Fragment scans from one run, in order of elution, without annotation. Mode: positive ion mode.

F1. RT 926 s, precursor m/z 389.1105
287.2302 [12]; 296.1259 [8]; 297.0783 [12]; 315.1228 [31]; 316.1513 [8]; 317.2108 [12]; 329.1907 [8]; 332.2095 [14]; 333.1036 [60]; 343.2425 [12]; 351.1688 [24]; 352.1523 [17]; 353.1920 [44]; 361.1758 [16]; 370.2847 [21]; 371.1967 [100]; 372.2576 [18]; 380.1993 [9]

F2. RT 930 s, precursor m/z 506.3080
265.1385 [9]; 325.0261 [3]; 407.1240 [4]; 469.3436 [2]; 488.4878 [15]; 489.3330 [100]

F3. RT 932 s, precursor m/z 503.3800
361.2969 [9]; 362.2628 [45]; 362.8839 [3]; 485.3959 [61]; 486.3507 [100]; 487.0045 [4]

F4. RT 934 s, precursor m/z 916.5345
107.0258 [5]; 121.0643 [7]; 133.0855 [6]; 147.0807 [6]; 151.0152 [100]; 151.0509 [4]; 163.1120 [4]; 165.0908 [6]; 195.0414 [5]; 247.2052 [25]; 273.2219 [2]; 291.2309 [25]; 787.4390 [2]

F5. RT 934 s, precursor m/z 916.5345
195.0411 [8]; 239.0422 [14]; 247.1405 [15]; 255.1587 [6]; 279.1746 [8]; 283.0269 [63]; 289.2671 [8]; 291.1762 [66]; 299.2366 [9]; 317.2132 [8]; 327.0547 [21]; 335.2374 [32]; 343.1716 [6]; 371.1528 [9]; 415.1167 [7]; 459.1627 [6]; 773.4380 [11]; 899.5462 [100]

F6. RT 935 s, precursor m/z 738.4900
235.0487 [14]; 236.0547 [10]; 237.0450 [5]; 247.1251 [4]; 248.1469 [3]; 279.0895 [5]; 280.1523 [5]; 291.1873 [16]; 292.1731 [15]; 293.1732 [10]; 335.2458 [7]; 336.2380 [8]; 337.2688 [6]; 594.3419 [4]; 595.3552 [7]; 703.3026 [6]; 720.3964 [6]; 721.4822 [100]

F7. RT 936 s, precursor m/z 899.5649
296.1887 [20]; 340.1993 [18]; 384.2984 [17]; 440.3461 [16]; 471.3131 [18]; 484.3951 [25]; 528.3786 [44]; 572.4740 [42]; 616.4640 [32]; 660.4939 [41]; 704.6344 [19]; 720.5151 [15]; 748.5613 [100]; 751.4968 [22]; 764.5944 [25]; 765.4877 [18]; 792.5948 [25]; 808.5650 [56]

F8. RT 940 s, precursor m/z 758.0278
128.0910 [6]; 139.9741 [7]; 160.0147 [6]; 184.0730 [100]; 329.0250 [6]; 340.0038 [90]; 371.1168 [7]; 383.0680 [6]; 404.3193 [7]; 430.8261 [7]; 574.6390 [7]; 646.3726 [7]; 672.2924 [7]; 720.5851 [7]

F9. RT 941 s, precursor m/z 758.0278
183.9856 [90]; 184.8470 [4]; 281.0237 [5]; 339.9470 [100]; 429.1091 [4]; 496.4572 [3]; 503.2318 [3]; 616.5516 [4]; 659.6154 [4]; 697.8596 [3]; 698.5510 [5]; 711.4006 [5]; 714.4132 [3]; 722.5818 [4]; 723.3960 [4]; 739.4266 [12]; 740.6295 [20]; 741.5619 [4]

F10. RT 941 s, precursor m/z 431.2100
98.9838 [5]; 122.0807 [5]; 151.0725 [25]; 165.0903 [5]; 171.1011 [9]; 187.0959 [5]; 233.1506 [18]; 235.1662 [21]; 270.2784 [31]; 271.2841 [6]; 279.1924 [58]; 303.2277 [6]; 317.2442 [100]; 331.2231 [6]; 361.2700 [71]; 385.3082 [8]; 413.0740 [5]; 413.3028 [5]

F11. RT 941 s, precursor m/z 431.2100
233.1031 [5]; 270.2308 [17]; 279.1927 [12]; 317.1924 [75]; 320.8620 [6]; 331.2351 [6]; 343.0443 [6]; 357.2054 [4]; 361.2293 [100]; 375.2615 [8]; 385.2680 [15]; 387.2844 [7]; 395.1973 [6]; 399.3176 [6]; 403.2249 [4]; 412.3223 [7]; 413.2348 [36]; 414.1965 [7]

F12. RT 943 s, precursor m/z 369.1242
119.0700 [11]; 167.1194 [6]; 287.1293 [6]; 297.1549 [16]; 298.1032 [37]; 299.0881 [100]; 311.0818 [3]; 312.1932 [5]; 313.1406 [92]; 327.1248 [16]; 331.2833 [10]; 332.2277 [10]; 333.2484 [6]; 337.2404 [3]; 341.2065 [13]; 350.2328 [3]; 351.1968 [41]; 352.3210 [3]

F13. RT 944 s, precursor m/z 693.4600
191.0710 [3]; 235.0760 [13]; 236.0848 [6]; 247.1809 [3]; 248.1832 [3]; 279.0769 [5]; 280.1229 [3]; 291.2072 [13]; 292.2043 [16]; 323.1269 [3]; 335.2350 [6]; 336.2467 [9]; 549.3165 [3]; 550.2985 [9]; 633.4708 [5]; 675.6353 [4]; 676.4862 [100]; 677.2183 [4]

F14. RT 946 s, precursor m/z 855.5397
296.1868 [25]; 340.2296 [21]; 384.2756 [18]; 440.3309 [22]; 471.3283 [22]; 484.3832 [38]; 515.3909 [14]; 528.4130 [51]; 572.4427 [34]; 616.5034 [38]; 660.5056 [17]; 676.5024 [14]; 704.5428 [100]; 707.4792 [16]; 720.5429 [21]; 721.4689 [21]; 748.5549 [23]; 764.5532 [56]

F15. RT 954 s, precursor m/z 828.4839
194.9517 [13]; 235.0638 [9]; 238.9810 [14]; 247.1389 [17]; 279.0866 [7]; 283.0011 [65]; 291.1794 [74]; 299.1110 [9]; 317.1884 [10]; 327.0133 [22]; 335.2069 [38]; 371.0936 [9]; 415.1400 [8]; 459.1369 [7]; 629.5382 [7]; 685.3257 [23]; 810.5027 [8]; 811.4815 [100]

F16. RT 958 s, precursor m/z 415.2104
91.0527 [3]; 119.0485 [100]; 126.9788 [7]; 132.9981 [6]; 247.0499 [3]; 277.0644 [8]; 279.0921 [4]; 295.0930 [28]; 345.1989 [3]; 369.2178 [2]; 397.2367 [7]; 398.2950 [20]

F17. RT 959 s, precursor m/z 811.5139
296.1534 [37]; 310.1729 [16]; 340.2039 [27]; 384.2354 [19]; 428.2636 [18]; 440.3253 [31]; 471.2939 [24]; 484.3652 [56]; 515.3029 [25]; 528.3934 [40]; 572.4174 [44]; 616.4420 [19]; 632.4509 [16]; 660.4830 [100]; 676.4958 [20]; 677.4088 [25]; 704.5095 [24]; 720.5128 [57]

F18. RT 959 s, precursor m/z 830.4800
235.0667 [9]; 241.0104 [9]; 247.1849 [20]; 283.0569 [30]; 284.0635 [15]; 285.0455 [46]; 291.1804 [67]; 292.1831 [22]; 299.1526 [11]; 317.2117 [11]; 329.0533 [15]; 335.1937 [34]; 336.2788 [16]; 686.3820 [12]; 687.3516 [15]; 812.5165 [70]; 813.4735 [100]; 814.5265 [9]

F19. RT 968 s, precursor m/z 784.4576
184.0215 [8]; 194.9828 [13]; 235.0770 [9]; 239.0107 [15]; 247.1597 [20]; 255.1162 [7]; 279.1359 [8]; 283.0596 [75]; 291.1989 [82]; 299.1292 [8]; 317.2152 [10]; 327.0350 [25]; 335.2037 [40]; 371.1630 [9]; 415.1395 [8]; 641.3024 [28]; 724.5484 [6]; 767.4809 [100]

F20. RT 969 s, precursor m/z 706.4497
184.0067 [5]; 617.4236 [10]; 671.4444 [52]; 672.0693 [2]; 688.4373 [3]; 689.4355 [100]

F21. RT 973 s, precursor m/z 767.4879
296.1900 [46]; 310.2101 [18]; 340.2307 [35]; 384.2685 [22]; 427.4004 [18]; 440.3411 [48]; 471.3384 [33]; 484.3877 [42]; 515.3942 [24]; 528.4119 [52]; 559.3967 [20]; 572.4352 [20]; 616.4678 [100]; 632.4687 [20]; 633.3956 [25]; 660.5266 [24]; 676.5165 [56]; 704.5211 [17]

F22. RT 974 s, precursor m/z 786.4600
184.0180 [32]; 197.0175 [9]; 235.1605 [7]; 241.0978 [12]; 247.1701 [14]; 255.2358 [9]; 283.1652 [7]; 285.0697 [45]; 291.2217 [64]; 292.2144 [11]; 299.1244 [11]; 329.1660 [16]; 335.2389 [27]; 461.1945 [8]; 643.3032 [24]; 768.6160 [10]; 769.4681 [100]; 770.5222 [7]

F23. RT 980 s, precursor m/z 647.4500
146.9808 [2]; 165.0583 [2]; 191.0526 [3]; 209.0565 [3]; 235.0637 [14]; 247.1821 [3]; 279.1391 [7]; 291.1988 [22]; 317.2332 [2]; 323.1474 [4]; 335.2312 [11]; 505.2711 [16]; 587.4433 [68]; 629.7193 [6]; 630.4484 [100]; 631.4358 [41]

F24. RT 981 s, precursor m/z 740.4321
150.9324 [12]; 195.0029 [12]; 235.0607 [7]; 238.9836 [12]; 247.1474 [16]; 255.1119 [8]; 279.1436 [6]; 283.0171 [57]; 291.1807 [72]; 299.1278 [7]; 317.1991 [9]; 327.0713 [21]; 335.2049 [42]; 371.1147 [11]; 597.2902 [36]; 599.4960 [9]; 722.5211 [8]; 723.4116 [100]

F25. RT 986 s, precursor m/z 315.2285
89.0539 [13]; 117.0571 [100]; 121.0506 [14]; 133.0332 [57]; 165.0511 [58]; 177.0899 [20]; 187.0889 [21]; 193.0547 [15]; 195.0735 [5]; 209.0808 [94]; 221.1070 [7]; 227.0912 [18]; 245.1137 [43]; 253.1447 [8]; 259.0791 [11]; 269.1687 [8]; 271.1260 [13]; 297.1892 [49]

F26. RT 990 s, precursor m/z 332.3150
85.1117 [2]; 122.0374 [100]; 227.1465 [3]; 284.2563 [12]; 314.2779 [10]

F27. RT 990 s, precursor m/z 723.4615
239.1119 [19]; 296.1652 [54]; 310.1706 [19]; 340.2061 [40]; 384.2489 [20]; 427.2538 [27]; 428.2730 [22]; 440.3344 [43]; 471.3242 [34]; 484.3635 [53]; 515.3752 [31]; 528.4188 [21]; 572.4162 [100]; 589.3757 [26]; 616.4606 [20]; 632.4540 [48]; 660.4676 [20]; 706.4776 [23]

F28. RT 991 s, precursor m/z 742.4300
152.9466 [15]; 196.9726 [11]; 235.0571 [7]; 240.9290 [10]; 247.1448 [14]; 255.1656 [7]; 283.0341 [8]; 285.0347 [51]; 291.1709 [67]; 292.2565 [8]; 299.1396 [7]; 317.2411 [7]; 329.0203 [20]; 335.2067 [34]; 373.1012 [9]; 599.2610 [35]; 724.4160 [9]; 725.4220 [100]

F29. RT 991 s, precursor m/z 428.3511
98.9841 [18]; 110.9909 [6]; 148.0116 [6]; 149.0439 [6]; 187.0750 [14]; 195.2325 [7]; 208.9515 [10]; 271.1520 [12]; 300.2862 [6]; 311.2945 [8]; 323.6876 [5]; 323.9122 [6]; 354.1033 [6]; 359.0283 [14]; 381.2172 [12]; 382.2185 [100]; 392.3497 [6]; 408.8419 [6]

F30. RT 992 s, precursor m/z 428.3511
243.0773 [11]; 271.0446 [11]; 285.0976 [4]; 299.0413 [65]; 309.2567 [5]; 318.8962 [7]; 341.0222 [15]; 355.2166 [55]; 359.1556 [3]; 372.2460 [8]; 381.2210 [9]; 382.2140 [100]; 392.2680 [4]; 393.2977 [7]; 397.2602 [25]; 410.2709 [36]; 411.2544 [37]; 420.0068 [5]

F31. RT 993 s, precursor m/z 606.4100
209.0639 [4]; 235.0638 [10]; 236.0571 [8]; 237.0565 [4]; 247.1714 [3]; 265.1936 [5]; 279.0926 [3]; 291.2103 [9]; 292.2000 [12]; 293.2138 [7]; 335.1923 [6]; 336.2456 [8]; 337.2153 [6]; 461.2686 [4]; 462.2483 [13]; 463.2461 [22]; 588.4280 [18]; 589.4366 [100]

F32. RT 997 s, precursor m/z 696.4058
150.9518 [34]; 165.0321 [9]; 194.9779 [14]; 209.0601 [12]; 235.0720 [9]; 239.0311 [13]; 247.1529 [15]; 253.1071 [8]; 255.1015 [8]; 283.0558 [62]; 291.1998 [79]; 317.3038 [8]; 327.0797 [22]; 335.2121 [42]; 371.1112 [12]; 553.2623 [81]; 678.5303 [8]; 679.4227 [100]

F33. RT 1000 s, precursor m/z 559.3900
416.2961 [5]; 417.2886 [3]; 418.2969 [12]; 499.3620 [18]; 541.5104 [4]; 542.3683 [100]; 543.0251 [5]

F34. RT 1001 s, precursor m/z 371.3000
227.0962 [39]; 228.1055 [49]; 315.1436 [5]; 353.3754 [15]; 354.2532 [100]; 355.0623 [36]

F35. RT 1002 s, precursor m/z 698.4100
109.0227 [3]; 121.0646 [14]; 133.0856 [5]; 147.0803 [8]; 149.0962 [2]; 151.0154 [20]; 152.0189 [5]; 153.0124 [100]; 153.0470 [3]; 163.1105 [2]; 165.0908 [14]; 197.0388 [5]; 209.1163 [5]; 247.2051 [23]; 248.2081 [3]; 285.0896 [2]; 291.2312 [33]; 292.2335 [3]

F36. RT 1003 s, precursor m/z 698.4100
152.9457 [26]; 196.9939 [7]; 209.0934 [5]; 235.0662 [7]; 241.0022 [8]; 247.1643 [13]; 279.2111 [6]; 283.0560 [6]; 285.0624 [43]; 291.1728 [54]; 329.0884 [15]; 335.2337 [27]; 373.1228 [7]; 554.3258 [6]; 555.2408 [48]; 600.3409 [6]; 680.4447 [8]; 681.4047 [100]

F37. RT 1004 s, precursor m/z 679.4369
239.1172 [24]; 252.1322 [18]; 296.1502 [59]; 340.1977 [31]; 384.2463 [27]; 396.2832 [20]; 427.3223 [28]; 440.3163 [56]; 471.3304 [40]; 484.3899 [19]; 515.3311 [35]; 528.4102 [100]; 545.3430 [18]; 572.4553 [20]; 588.4104 [36]; 603.3884 [17]; 616.4219 [23]; 662.4719 [45]

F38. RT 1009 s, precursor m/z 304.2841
86.0660 [5]; 118.1614 [5]; 122.0465 [86]; 212.2135 [11]; 217.0682 [12]; 218.0577 [11]; 242.3029 [17]; 243.1968 [5]; 247.0928 [5]; 248.1717 [13]; 256.2320 [100]; 257.2567 [5]; 258.2298 [6]; 276.2281 [5]; 285.2085 [16]; 286.2327 [83]; 287.1184 [27]; 304.2865 [53]

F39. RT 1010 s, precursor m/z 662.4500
205.0673 [8]; 209.0711 [6]; 235.1009 [15]; 247.1606 [10]; 249.0879 [24]; 255.0739 [7]; 279.1601 [8]; 291.1924 [51]; 293.1270 [11]; 305.2072 [11]; 317.2214 [7]; 335.2266 [25]; 505.2708 [7]; 519.2657 [30]; 602.4860 [6]; 644.5492 [8]; 645.4551 [100]; 646.4567 [6]

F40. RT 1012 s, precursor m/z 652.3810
150.9595 [38]; 165.0236 [10]; 184.0207 [19]; 195.0022 [9]; 209.0812 [15]; 233.0988 [10]; 239.0377 [8]; 247.1693 [10]; 253.0257 [7]; 259.1391 [26]; 283.0398 [44]; 291.1821 [45]; 327.1647 [17]; 335.2221 [33]; 509.2181 [100]; 597.3171 [13]; 634.4839 [14]; 635.3776 [76]

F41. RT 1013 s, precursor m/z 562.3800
165.0481 [2]; 208.9903 [2]; 235.1399 [6]; 236.1020 [5]; 237.0752 [5]; 291.1841 [6]; 292.2008 [5]; 293.2014 [7]; 336.2105 [2]; 337.2862 [3]; 417.1951 [3]; 418.2068 [18]; 419.2007 [32]; 443.2528 [3]; 461.2433 [5]; 527.3032 [3]; 544.4788 [9]; 545.4009 [100]

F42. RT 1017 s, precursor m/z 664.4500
551.3503 [4]; 552.3437 [16]; 607.4164 [13]; 608.4005 [100]; 646.4424 [2]; 647.4382 [11]

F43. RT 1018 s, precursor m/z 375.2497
87.0290 [19]; 115.0119 [41]; 116.0028 [4]; 164.0300 [9]; 270.2360 [3]; 288.2875 [10]; 289.2296 [4]; 301.2140 [7]; 305.1353 [13]; 315.1990 [100]; 319.1028 [8]; 329.1770 [3]; 339.1376 [3]; 343.1499 [9]; 356.2505 [3]; 357.1792 [21]; 358.2337 [2]; 359.1024 [4]

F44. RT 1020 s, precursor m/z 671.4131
259.1064 [23]; 323.1301 [4]; 377.1584 [4]; 379.2776 [7]; 395.3170 [5]; 461.4931 [5]; 573.5147 [4]; 599.4326 [5]; 601.4189 [7]; 615.3805 [41]; 625.3943 [6]; 633.3669 [40]; 634.8641 [4]; 635.4780 [31]; 641.3306 [5]; 653.4150 [100]; 654.1721 [21]; 654.9396 [6]

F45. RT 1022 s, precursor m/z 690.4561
184.1101 [40]; 305.2329 [13]; 349.3311 [12]; 549.5305 [23]; 556.3653 [9]; 561.3948 [9]; 587.5361 [61]; 592.4161 [12]; 599.4617 [20]; 617.3712 [35]; 629.3157 [11]; 634.3917 [15]; 644.1211 [11]; 654.4617 [19]; 655.5309 [35]; 660.4001 [16]; 672.3518 [100]; 673.3781 [98]

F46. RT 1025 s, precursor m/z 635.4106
239.1112 [22]; 252.1245 [20]; 296.1756 [51]; 310.2014 [20]; 340.2059 [45]; 383.2710 [19]; 396.2906 [27]; 427.3279 [29]; 441.3569 [37]; 471.3159 [66]; 484.3824 [100]; 487.2873 [22]; 528.4040 [18]; 544.3912 [35]; 559.4174 [26]; 572.3778 [27]; 617.4556 [43]; 618.4259 [67]

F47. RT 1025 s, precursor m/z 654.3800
150.9603 [28]; 152.9661 [38]; 209.0500 [22]; 233.1142 [21]; 259.1291 [32]; 283.0540 [29]; 285.0476 [47]; 291.1964 [69]; 292.1903 [27]; 335.2181 [46]; 336.2114 [22]; 509.2432 [24]; 510.2376 [58]; 511.2220 [100]; 597.3514 [37]; 598.3496 [19]; 636.4019 [73]; 637.3655 [87]

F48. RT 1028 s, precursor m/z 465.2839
167.0928 [3]; 193.0771 [3]; 237.1049 [5]; 255.1087 [3]; 353.1968 [15]; 363.1296 [4]; 391.2641 [13]; 409.1857 [7]; 419.2610 [5]; 437.2748 [100]; 447.2809 [18]

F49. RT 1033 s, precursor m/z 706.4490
184.0305 [14]; 235.1626 [7]; 261.2045 [2]; 279.0731 [5]; 305.2229 [11]; 323.1068 [3]; 349.3157 [7]; 543.3932 [2]; 549.2883 [6]; 599.4327 [3]; 615.3681 [3]; 633.3616 [9]; 637.4349 [12]; 646.4837 [2]; 655.4654 [9]; 671.4415 [18]; 688.6238 [11]; 689.4825 [100]

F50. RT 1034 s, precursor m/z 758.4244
183.9985 [44]; 281.0237 [2]; 289.1279 [6]; 339.9331 [2]; 392.3207 [2]; 493.2656 [100]; 503.1208 [3]; 529.4390 [3]; 573.4290 [13]; 617.6585 [3]; 643.4042 [3]; 685.3383 [3]; 723.4415 [4]; 740.5472 [15]; 741.4292 [94]

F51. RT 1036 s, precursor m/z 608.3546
150.9527 [21]; 165.0111 [9]; 194.9959 [5]; 209.0626 [9]; 235.0966 [3]; 239.0087 [5]; 247.1360 [3]; 253.0466 [6]; 283.0287 [28]; 291.1847 [25]; 327.0443 [7]; 335.2139 [11]; 341.1108 [2]; 371.0872 [3]; 465.1940 [100]; 552.3381 [11]; 590.5378 [5]; 591.3580 [39]

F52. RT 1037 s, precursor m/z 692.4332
184.0217 [23]; 235.1276 [8]; 279.0521 [5]; 291.1745 [12]; 335.2787 [6]; 507.3827 [4]; 545.3085 [7]; 549.3751 [7]; 563.2977 [18]; 581.2751 [4]; 601.4283 [18]; 619.3279 [83]; 631.4677 [4]; 632.5073 [8]; 657.4661 [11]; 674.4046 [31]; 675.4341 [100]; 676.0480 [5]

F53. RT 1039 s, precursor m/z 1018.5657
265.1767 [9]; 327.1737 [2]; 493.2407 [36]; 549.3575 [34]; 777.4935 [100]; 793.3625 [5]; 833.4738 [72]; 1001.4947 [32]

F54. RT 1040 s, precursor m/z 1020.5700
265.1634 [5]; 266.2673 [11]; 493.4054 [10]; 494.2585 [29]; 495.3207 [11]; 549.4182 [12]; 550.3569 [29]; 551.3316 [22]; 777.5257 [11]; 778.4649 [48]; 779.5016 [98]; 792.9892 [3]; 795.4950 [5]; 834.5037 [32]; 835.5562 [100]; 891.5991 [4]; 1002.4359 [11]; 1003.5343 [37]

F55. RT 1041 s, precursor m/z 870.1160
339.9783 [16]; 496.0942 [100]; 514.0763 [9]; 853.1367 [21]

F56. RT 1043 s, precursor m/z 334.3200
118.0875 [2]; 122.0535 [33]; 123.0686 [11]; 284.3035 [7]; 285.3084 [100]; 286.3128 [4]; 289.2979 [3]; 297.2830 [4]; 315.3206 [55]; 316.3236 [3]

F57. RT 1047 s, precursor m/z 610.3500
150.9564 [8]; 152.9501 [22]; 165.0389 [11]; 209.0389 [10]; 253.0682 [7]; 283.0455 [8]; 284.0533 [5]; 285.0461 [30]; 291.1901 [30]; 292.1843 [8]; 329.0777 [7]; 335.2156 [13]; 355.0438 [6]; 465.1920 [11]; 466.2091 [29]; 467.1769 [100]; 592.3790 [17]; 593.3397 [47]

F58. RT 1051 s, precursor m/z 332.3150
86.1033 [2]; 118.0508 [3]; 122.0366 [48]; 284.2607 [100]; 296.3298 [4]; 314.2841 [56]

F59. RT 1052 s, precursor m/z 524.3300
184.0569 [100]; 185.0312 [13]; 186.0532 [3]; 505.3778 [37]; 506.3698 [15]

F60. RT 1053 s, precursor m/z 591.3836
208.1370 [8]; 239.1328 [18]; 252.1698 [10]; 283.1812 [9]; 296.2139 [50]; 334.1720 [17]; 383.3088 [18]; 427.3076 [50]; 440.3350 [100]; 443.2828 [11]; 457.2990 [17]; 471.3101 [10]; 484.3992 [11]; 485.3821 [27]; 500.3784 [17]; 515.4136 [45]; 528.3899 [24]; 574.4063 [26]

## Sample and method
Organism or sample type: Homo sapiens
Instrument: LTQ Orbitrap Velos
Preparation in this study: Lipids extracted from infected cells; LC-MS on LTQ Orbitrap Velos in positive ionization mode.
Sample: time: 48 h post-infection; dose: MOI 5; method: lipidomics, positive ionization, LTQ Orbitrap Velos; material: cells; treatment: mock infection; strain: 2B4
Dataset: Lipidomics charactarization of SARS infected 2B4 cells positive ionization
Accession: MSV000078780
